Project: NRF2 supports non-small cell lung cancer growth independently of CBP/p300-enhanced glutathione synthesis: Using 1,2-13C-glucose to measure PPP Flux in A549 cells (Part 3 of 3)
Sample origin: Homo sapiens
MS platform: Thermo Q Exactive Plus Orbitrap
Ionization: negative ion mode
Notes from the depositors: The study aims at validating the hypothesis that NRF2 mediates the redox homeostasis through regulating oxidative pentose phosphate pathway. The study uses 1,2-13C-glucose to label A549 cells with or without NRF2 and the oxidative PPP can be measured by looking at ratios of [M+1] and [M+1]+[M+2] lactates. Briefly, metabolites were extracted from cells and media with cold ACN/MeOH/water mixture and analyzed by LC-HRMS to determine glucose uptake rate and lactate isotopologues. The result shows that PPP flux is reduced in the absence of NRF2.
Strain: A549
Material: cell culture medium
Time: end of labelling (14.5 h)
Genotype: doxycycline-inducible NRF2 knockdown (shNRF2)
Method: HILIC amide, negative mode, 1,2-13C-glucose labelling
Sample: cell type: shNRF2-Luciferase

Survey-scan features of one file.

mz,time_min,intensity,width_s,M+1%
154.938,7.04,1.2e5,8,-
172.949,7.04,8.3e4,2,-
377.731,7.05,9.4e4,1,-
172.883,7.05,8.5e4,7,-
76.969,7.05,1.4e5,6,-
169.876,7.05,8.3e4,6,-
172.964,7.06,7.8e4,2,-
94.979,7.07,1.4e6,7,-
217.011,7.08,1.3e5,1,-
173.031,7.08,8.0e4,3,-
62.003,7.08,2.2e5,3,-
155.009,7.08,1.2e5,4,-
155.064,7.08,1.1e5,3,-
116.968,7.08,1.0e5,3,-
95.980,7.08,7.5e4,8,-
282.795,7.09,8.4e4,3,-
154.940,7.09,1.0e5,3,-
125.899,7.10,1.6e5,3,-
383.066,7.10,1.1e5,3,-
135.944,7.11,1.5e6,2,-
94.979,7.11,1.3e6,2,-
155.063,7.11,1.2e5,4,-
173.030,7.11,8.8e4,4,-
176.935,7.11,8.7e4,13,-
137.026,7.11,8.1e4,5,-
172.949,7.11,7.7e4,2,-
76.969,7.13,1.2e5,3,-
125.899,7.13,1.6e5,3,-
116.923,7.14,9.5e4,9,-
134.046,7.15,6.8e5,22,-
155.007,7.16,1.2e5,3,-
172.965,7.16,8.4e4,3,-
94.979,7.16,1.4e6,1,-
116.933,7.16,3.6e5,3,-
135.944,7.16,1.4e6,3,-
68.013,7.17,9.6e4,2,-
282.545,7.17,7.5e4,3,-
60.019,7.18,2.2e5,2,-
76.969,7.18,1.6e5,8,-
94.979,7.19,1.4e6,4,-
125.899,7.19,1.5e5,6,-
137.026,7.19,1.0e5,5,-
172.964,7.19,8.2e4,2,-
155.006,7.19,1.1e5,5,-
155.064,7.20,1.0e5,4,-
116.968,7.20,9.4e4,3,-
116.886,7.21,1.1e5,8,-
116.933,7.22,4.3e5,4,-
172.884,7.22,8.0e4,9,-
135.944,7.23,1.5e6,5,-
172.964,7.23,7.9e4,3,-
125.899,7.24,1.7e5,6,-
217.011,7.25,1.6e5,10,-
116.932,7.25,9.9e4,7,-
137.026,7.25,9.3e4,7,-
116.923,7.25,9.3e4,3,-
155.007,7.26,1.2e5,4,-
116.968,7.26,1.0e5,5,-
173.031,7.26,7.7e4,5,-
155.063,7.27,1.1e5,4,-
172.965,7.28,8.6e4,3,-
135.944,7.28,1.4e6,3,-
217.011,7.29,1.3e5,2,-
383.066,7.29,1.0e5,4,-
116.886,7.30,1.0e5,4,-
155.006,7.30,9.9e4,4,-
125.899,7.30,2.0e5,2,-
61.019,7.30,1.4e5,2,-
154.938,7.30,1.1e5,4,-
172.949,7.30,8.4e4,5,-
172.884,7.30,7.9e4,8,-
135.944,7.32,1.4e6,5,-
116.933,7.32,3.9e5,3,-
99.924,7.33,1.6e5,31,-
282.545,7.33,1.0e5,7,-
116.923,7.33,9.9e4,6,-
373.898,7.33,8.7e4,2,-
217.011,7.33,1.4e5,9,-
155.064,7.33,1.1e5,3,-
125.899,7.34,2.0e5,3,-
116.968,7.34,1.1e5,3,-
95.980,7.35,7.5e4,3,-
169.876,7.35,9.1e4,31,-
116.886,7.36,1.2e5,2,-
172.965,7.36,8.3e4,3,-
60.001,7.36,1.3e5,4,-
137.026,7.37,9.3e4,3,-
76.969,7.38,1.4e5,8,-
94.979,7.38,1.4e6,10,-
135.944,7.38,1.4e6,3,-
125.899,7.38,1.8e5,3,-
155.063,7.38,1.2e5,5,-
173.031,7.38,8.0e4,8,-
116.933,7.39,4.0e5,5,-
116.968,7.39,1.1e5,5,-
116.923,7.39,8.2e4,2,-
155.007,7.39,1.3e5,8,-
172.964,7.39,8.0e4,2,-
346.260,7.40,7.5e4,13,-
142.019,7.42,3.0e5,14,-
383.317,7.42,9.5e4,4,-
76.969,7.43,1.3e5,3,-
257.960,7.43,1.1e5,4,-
116.923,7.43,9.3e4,5,-
135.944,7.43,1.4e6,1,-
94.979,7.43,1.4e6,3,-
125.899,7.44,2.1e5,4,-
137.939,7.45,5.9e5,60,-
99.924,7.45,1.5e5,1,-
298.060,7.45,7.7e4,12,-
155.007,7.45,9.6e4,1,-
172.964,7.45,8.2e4,2,-
116.933,7.46,4.0e5,4,-
116.923,7.46,1.0e5,3,-
137.026,7.46,8.9e4,6,-
155.063,7.46,1.1e5,3,-
116.968,7.46,9.9e4,3,-
125.899,7.48,2.0e5,4,-
217.011,7.48,1.3e5,3,-
155.007,7.48,1.2e5,4,-
154.939,7.48,1.2e5,9,-
116.923,7.48,9.7e4,3,-
116.886,7.49,1.2e5,8,-
175.042,7.50,8.7e4,7,-
142.019,7.50,3.0e5,19,-
172.965,7.50,8.3e4,6,-
135.944,7.51,1.2e6,2,-
76.969,7.51,1.4e5,10,-
135.944,7.51,1.5e6,1,-
135.944,7.53,1.5e6,10,-
125.899,7.53,1.7e5,6,-
142.016,7.53,8.2e4,4,-
99.924,7.53,1.7e5,7,-
383.066,7.53,8.2e4,3,-
118.926,7.54,4.6e5,50,-
116.933,7.54,4.4e5,6,-
155.063,7.54,1.3e5,9,-
116.968,7.54,1.2e5,9,-
173.030,7.54,8.2e4,8,-
175.060,7.54,7.8e4,11,-
172.949,7.55,8.6e4,7,-
303.021,7.55,7.9e4,3,-
125.899,7.57,1.9e5,2,-
172.964,7.57,7.9e4,3,-
99.924,7.59,1.3e5,1,-
155.006,7.60,1.0e5,4,-
154.996,7.61,9.2e4,3,-
125.899,7.62,2.1e5,2,-
155.007,7.62,1.2e5,3,-
154.938,7.63,1.1e5,7,-
116.886,7.64,1.1e5,7,-
172.883,7.64,8.2e4,7,-
99.924,7.64,1.4e5,4,-
60.001,7.64,1.4e5,4,-
125.899,7.65,2.4e5,2,-
172.965,7.65,8.6e4,2,-
76.969,7.66,1.3e5,3,-
116.933,7.67,4.6e5,7,-
172.964,7.67,9.1e4,2,-
125.899,7.68,1.5e5,1,-
155.064,7.68,1.2e5,4,-
173.031,7.68,8.2e4,8,-
155.007,7.69,1.3e5,7,-
62.003,7.69,2.5e5,3,-
61.971,7.69,2.3e5,2,-
116.923,7.69,1.2e5,14,-
496.161,7.70,7.9e4,3,-
125.899,7.70,1.9e5,2,-
154.939,7.70,1.1e5,2,-
61.972,7.71,2.2e5,3,-
154.994,7.71,1.7e5,70,-
137.026,7.72,9.6e4,7,-
135.944,7.73,1.5e6,4,-
116.968,7.73,1.2e5,9,-
172.965,7.73,8.9e4,2,-
155.063,7.73,1.2e5,5,-
116.933,7.74,4.5e5,5,-
62.003,7.74,2.5e5,5,-
125.899,7.75,2.1e5,4,-
99.924,7.77,1.6e5,10,-
154.938,7.78,1.2e5,7,-
116.886,7.78,1.2e5,7,-
135.944,7.78,1.5e6,7,-
76.969,7.78,1.2e5,2,-
137.026,7.78,1.0e5,5,-
172.949,7.78,7.7e4,4,-
94.979,7.80,1.4e6,2,-
125.899,7.80,2.1e5,2,-
172.949,7.80,8.5e4,4,-
142.019,7.81,2.8e5,3,-
155.006,7.81,1.1e5,3,-
116.923,7.81,9.7e4,6,-
172.883,7.82,8.0e4,7,-
137.026,7.82,9.6e4,3,-
169.876,7.82,8.9e4,15,-
172.965,7.82,8.0e4,5,-
125.899,7.83,2.3e5,4,-
116.933,7.84,4.8e5,5,-
76.969,7.84,1.3e5,5,-
94.979,7.85,1.4e6,4,-
116.923,7.85,8.7e4,2,-
116.968,7.86,1.1e5,5,-
155.063,7.87,1.3e5,5,-
137.026,7.87,1.1e5,5,-
173.031,7.87,8.0e4,5,-
135.944,7.87,1.4e6,1,-
155.007,7.87,1.3e5,13,-
116.924,7.87,8.7e4,4,-
116.933,7.88,4.8e5,2,-
125.899,7.89,1.8e5,3,-
76.968,7.89,1.2e5,2,-
123.901,7.90,6.2e5,72,-
116.933,7.90,4.5e5,1,-
154.994,7.90,1.6e5,8,-
135.944,7.91,1.4e6,2,-
135.944,7.92,1.4e6,2,-
136.990,7.92,6.2e5,56,-
116.968,7.92,1.1e5,2,-
155.063,7.92,1.0e5,2,-
116.933,7.93,5.1e5,2,-
76.969,7.93,1.5e5,5,-
172.884,7.93,8.9e4,7,-
154.938,7.94,1.3e5,6,-
116.887,7.94,1.1e5,2,-
125.899,7.95,2.2e5,4,-
116.923,7.96,9.4e4,1,-
116.933,7.97,4.8e5,1,-
137.026,7.97,1.0e5,3,-
